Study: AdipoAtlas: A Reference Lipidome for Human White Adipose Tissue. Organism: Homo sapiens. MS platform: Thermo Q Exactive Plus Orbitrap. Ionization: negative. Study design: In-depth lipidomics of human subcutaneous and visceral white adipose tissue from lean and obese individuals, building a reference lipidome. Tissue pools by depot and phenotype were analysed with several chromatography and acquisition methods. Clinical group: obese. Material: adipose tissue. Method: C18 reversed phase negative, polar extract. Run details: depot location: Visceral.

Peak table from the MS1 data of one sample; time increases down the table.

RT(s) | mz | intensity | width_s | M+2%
1652 | 292.929 | 4.1e4 | 6 | -
1652 | 904.766 | 4.0e4 | 3 | -
1652 | 910.723 | 4.0e4 | 5 | -
1652 | 616.803 | 4.0e4 | 6 | -
1653 | 446.845 | 2.3e5 | 6 | -
1653 | 768.792 | 1.9e5 | 6 | -
1653 | 644.791 | 1.8e5 | 4 | -
1653 | 289.937 | 1.7e5 | 6 | -
1653 | 456.863 | 1.1e5 | 5 | -
1653 | 774.748 | 1.0e5 | 5 | -
1653 | 278.907 | 9.0e4 | 5 | -
1653 | 336.655 | 5.6e4 | 7 | -
1653 | 280.905 | 4.6e4 | 3 | -
1653 | 332.660 | 3.2e5 | 6 | -
1653 | 330.662 | 2.8e5 | 6 | -
1653 | 334.658 | 1.8e5 | 6 | -
1653 | 328.665 | 1.4e5 | 6 | -
1653 | 210.884 | 9.5e4 | 53 | -
1653 | 362.873 | 6.6e4 | 6 | -
1653 | 582.760 | 5.0e4 | 6 | -
1653 | 746.797 | 4.0e4 | 7 | -
1654 | 570.847 | 1.1e6 | 6 | 3
1654 | 142.896 | 3.7e5 | 2 | -
1654 | 418.894 | 3.6e5 | 7 | 17
1654 | 378.858 | 3.1e5 | 11 | -
1654 | 576.803 | 3.1e5 | 7 | -
1654 | 294.885 | 2.0e5 | 9 | -
1654 | 548.852 | 1.3e5 | 7 | -
1654 | 898.750 | 8.7e4 | 5 | -
1654 | 376.894 | 8.5e4 | 7 | -
1654 | 574.839 | 8.3e4 | 6 | -
1654 | 684.827 | 7.6e4 | 6 | -
1654 | 904.706 | 6.3e4 | 6 | -
1654 | 697.796 | 6.1e4 | 6 | -
1654 | 418.858 | 5.5e4 | 46 | -
1654 | 520.832 | 5.0e4 | 9 | -
1654 | 388.875 | 5.0e4 | 10 | -
1654 | 514.772 | 4.9e4 | 11 | -
1654 | 492.838 | 4.9e4 | 6 | -
1654 | 204.796 | 4.6e4 | 12 | -
1654 | 488.879 | 4.2e4 | 7 | -
1654 | 560.817 | 3.9e4 | 6 | -
1654 | 700.805 | 4.1e5 | 8 | -
1654 | 240.795 | 4.0e5 | 20 | -
1654 | 308.907 | 3.1e5 | 10 | -
1654 | 706.761 | 1.7e5 | 7 | -
1654 | 438.865 | 1.4e5 | 8 | -
1654 | 616.840 | 1.4e5 | 6 | -
1654 | 506.852 | 1.1e5 | 8 | -
1654 | 836.719 | 1.0e5 | 7 | -
1654 | 518.833 | 7.1e4 | 8 | -
1654 | 146.892 | 7.1e4 | 54 | -
1654 | 492.830 | 5.1e4 | 7 | -
1654 | 396.863 | 4.9e4 | 8 | -
1655 | 100.905 | 1.1e6 | 3 | -
1655 | 202.798 | 2.3e5 | 13 | -
1655 | 638.774 | 2.1e5 | 8 | -
1655 | 130.966 | 1.1e5 | 6 | -
1655 | 296.882 | 7.3e4 | 6 | -
1655 | 716.778 | 5.2e4 | 10 | -
1655 | 384.814 | 4.5e4 | 9 | -
1655 | 1028.706 | 4.2e4 | 5 | -
1655 | 100.904 | 8.4e5 | 20 | -
1655 | 142.896 | 3.9e5 | 4 | -
1655 | 144.895 | 1.9e5 | 51 | -
1655 | 321.904 | 1.4e5 | 9 | -
1655 | 548.816 | 1.0e5 | 10 | -
1655 | 344.686 | 9.2e4 | 11 | -
1655 | 189.838 | 8.4e4 | 13 | -
1655 | 246.788 | 7.2e4 | 10 | -
1655 | 221.025 | 6.4e4 | 19 | -
1655 | 644.730 | 4.8e4 | 9 | -
1655 | 972.693 | 4.3e4 | 5 | -
1655 | 324.882 | 4.2e4 | 10 | -
1656 | 632.817 | 7.6e5 | 8 | -
1656 | 242.793 | 4.5e5 | 21 | -
1656 | 244.790 | 2.6e5 | 16 | -
1656 | 830.762 | 1.8e5 | 7 | -
1656 | 768.732 | 1.1e5 | 7 | -
1656 | 612.784 | 1.1e5 | 9 | -
1656 | 322.887 | 1.0e5 | 11 | -
1656 | 960.720 | 7.9e4 | 5 | -
1656 | 312.903 | 6.9e4 | 13 | -
1656 | 648.791 | 5.6e4 | 8 | -
1656 | 1022.690 | 4.9e4 | 7 | -
1656 | 550.814 | 4.9e4 | 6 | -
1656 | 1034.663 | 4.7e4 | 7 | -
1656 | 123.902 | 4.7e4 | 16 | -
1656 | 666.811 | 4.2e4 | 7 | -
1656 | 598.823 | 4.0e4 | 7 | -
1656 | 200.800 | 1.1e6 | 23 | -
1656 | 564.830 | 7.7e5 | 8 | 3
1656 | 128.883 | 6.3e5 | 4 | -
1656 | 102.902 | 4.8e5 | 7 | -
1656 | 189.008 | 3.7e5 | 10 | -
1656 | 508.815 | 3.1e5 | 9 | 8
1656 | 440.828 | 2.9e5 | 9 | -
1656 | 762.775 | 2.8e5 | 7 | 8
1656 | 694.788 | 2.5e5 | 6 | -
1656 | 296.701 | 2.2e5 | 27 | -
1656 | 570.786 | 2.1e5 | 8 | -
1656 | 340.691 | 1.9e5 | 24 | -
1656 | 298.699 | 1.9e5 | 18 | -
1656 | 342.689 | 1.9e5 | 15 | -
1656 | 503.863 | 1.6e5 | 8 | -
1656 | 294.704 | 1.3e5 | 17 | -
1656 | 892.733 | 1.3e5 | 7 | -
1656 | 740.745 | 9.2e4 | 9 | -
1656 | 898.689 | 7.7e4 | 8 | -
1656 | 323.885 | 7.3e4 | 9 | -
1656 | 182.946 | 7.2e4 | 7 | -
1656 | 966.677 | 6.9e4 | 7 | -
1656 | 636.810 | 6.6e4 | 7 | -
1656 | 808.732 | 5.2e4 | 8 | -
1656 | 731.789 | 4.8e4 | 6 | -
1656 | 663.802 | 4.4e4 | 4 | -
1656 | 684.767 | 3.9e4 | 3 | -
1656 | 680.772 | 3.8e4 | 11 | -
1657 | 178.949 | 5.5e5 | 13 | -
1657 | 300.697 | 9.0e4 | 22 | -
1657 | 338.693 | 8.7e4 | 30 | -
1657 | 482.827 | 7.8e4 | 12 | -
1657 | 568.822 | 6.6e4 | 7 | -
1657 | 368.851 | 6.0e4 | 10 | -
1657 | 452.845 | 5.8e4 | 8 | -
1657 | 424.843 | 5.6e4 | 7 | -
1657 | 635.795 | 4.2e4 | 6 | -
1657 | 629.809 | 4.0e4 | 5 | -
1657 | 398.862 | 3.8e4 | 6 | -
1657 | 216.863 | 4.4e5 | 4 | -
1657 | 310.870 | 3.9e5 | 13 | -
1657 | 130.966 | 1.1e5 | 7 | -
1657 | 824.746 | 1.1e5 | 7 | -
1657 | 187.839 | 9.8e4 | 13 | -
1657 | 118.966 | 8.8e4 | 12 | -
1657 | 830.702 | 5.5e4 | 7 | -
1657 | 870.702 | 4.2e4 | 6 | -
1658 | 172.873 | 9.1e5 | 4 | -
1658 | 102.902 | 4.8e5 | 6 | -
1658 | 700.744 | 7.4e4 | 7 | -
1658 | 150.954 | 4.5e4 | 9 | -
1658 | 954.702 | 4.4e4 | 5 | -
1658 | 144.894 | 1.3e5 | 53 | -
1658 | 212.827 | 9.6e4 | 16 | -
1658 | 742.742 | 5.8e4 | 7 | -
1658 | 678.713 | 4.2e4 | 6 | -
1658 | 192.929 | 3.8e4 | 20 | -
1659 | 542.799 | 2.9e5 | 9 | 52
1659 | 250.824 | 2.8e5 | 19 | -
1659 | 155.877 | 1.8e5 | 15 | -
1659 | 588.796 | 5.3e4 | 5 | -
1659 | 616.743 | 4.5e4 | 11 | -
1659 | 284.891 | 4.3e4 | 8 | -
1659 | 241.858 | 3.9e4 | 12 | -
1659 | 206.834 | 1.0e6 | 21 | -
1659 | 208.832 | 9.4e5 | 21 | -
1659 | 412.841 | 5.2e5 | 12 | 43
1659 | 142.896 | 3.6e5 | 11 | -
1659 | 210.829 | 3.0e5 | 20 | -
1659 | 110.943 | 2.8e5 | 5 | -
1659 | 226.918 | 2.7e5 | 26 | -
1659 | 610.786 | 2.2e5 | 10 | -
1659 | 174.952 | 2.0e5 | 9 | -
1659 | 153.878 | 2.0e5 | 15 | -
1659 | 480.828 | 1.7e5 | 13 | -
1659 | 168.838 | 1.5e5 | 21 | -
1659 | 458.838 | 1.4e5 | 9 | -
1659 | 197.868 | 1.4e5 | 14 | -
1659 | 672.757 | 1.3e5 | 6 | -
1659 | 678.774 | 9.4e4 | 9 | -
1659 | 526.826 | 9.2e4 | 9 | -
1659 | 674.755 | 7.3e4 | 7 | -
1659 | 656.784 | 6.0e4 | 9 | -
1659 | 548.756 | 5.3e4 | 10 | -
1659 | 314.900 | 4.5e4 | 11 | -
1659 | 177.952 | 4.4e4 | 11 | -
1659 | 218.982 | 4.4e4 | 12 | -
1659 | 530.821 | 4.4e4 | 12 | -
1659 | 594.813 | 4.1e4 | 11 | -
1660 | 328.880 | 5.2e5 | 11 | -
1660 | 330.877 | 2.9e5 | 11 | -
1660 | 252.822 | 2.6e5 | 18 | -
1660 | 166.841 | 2.4e5 | 19 | -
1660 | 180.912 | 2.1e5 | 32 | -
1660 | 199.866 | 1.1e5 | 16 | -
1660 | 460.835 | 8.8e4 | 8 | -
1660 | 418.798 | 7.9e4 | 13 | -
1660 | 528.822 | 6.5e4 | 8 | -
1660 | 802.714 | 4.6e4 | 6 | -
1660 | 400.864 | 4.5e4 | 10 | -
1660 | 370.849 | 3.9e4 | 9 | -
1661 | 655.784 | 7.8e4 | 12 | -
1661 | 462.834 | 6.6e4 | 8 | -
1661 | 222.899 | 6.6e4 | 11 | -
1661 | 157.875 | 3.8e4 | 11 | -
1661 | 126.867 | 5.5e4 | 13 | -
1662 | 166.839 | 4.5e5 | 22 | -
1662 | 112.940 | 1.8e5 | 11 | -
1662 | 486.785 | 5.0e4 | 19 | -
1662 | 352.847 | 4.4e4 | 7 | -
